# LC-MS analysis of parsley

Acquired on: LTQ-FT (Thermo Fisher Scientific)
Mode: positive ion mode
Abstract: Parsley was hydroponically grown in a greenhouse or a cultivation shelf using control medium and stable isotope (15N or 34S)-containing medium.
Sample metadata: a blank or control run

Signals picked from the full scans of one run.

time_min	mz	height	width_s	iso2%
7.90	691.1195	7.4e3	21	-
7.94	614.3349	8.0e3	21	-
7.94	502.6397	5.1e3	12	-
7.94	227.9827	5.0e3	28	-
8.06	199.9877	4.5e3	23	-
8.10	614.3123	8.6e3	28	-
8.10	691.0981	7.0e3	32	-
8.14	552.8690	4.8e3	9	-
8.21	691.1066	7.7e3	26	-
8.21	789.8407	5.4e3	14	-
8.21	502.6311	5.2e3	9	-
8.37	324.2068	1.4e4	128	-
8.41	614.2992	8.8e3	32	-
8.41	552.8704	7.4e3	19	-
8.45	502.6112	5.4e3	19	-
8.52	552.8855	6.7e3	9	-
8.56	502.6295	4.0e3	14	-
8.60	614.3381	5.8e3	12	-
8.60	552.9166	4.1e3	14	-
8.68	691.0919	5.5e3	17	-
8.76	691.1197	6.0e3	14	-
8.76	227.9827	4.3e3	24	-
8.92	614.3506	5.7e3	10	-
8.92	552.9168	4.8e3	10	-
8.92	691.1430	4.4e3	10	-
9.00	614.3420	1.2e4	16	-
9.00	552.9092	1.1e4	19	-
9.00	691.1321	9.8e3	19	-
9.00	502.6461	7.5e3	19	-
9.00	789.8627	5.4e3	19	-
9.00	394.9393	5.2e3	9	-
9.00	1382.2181	4.9e3	12	-
9.00	1105.7883	4.3e3	12	-
9.00	460.7583	4.3e3	21	-
9.00	368.6097	4.2e3	16	-
9.15	614.3316	8.9e3	30	-
9.15	552.8991	7.7e3	12	-
9.15	691.1195	6.9e3	12	-
9.15	502.6379	4.8e3	14	-
9.50	552.8900	7.3e3	33	-
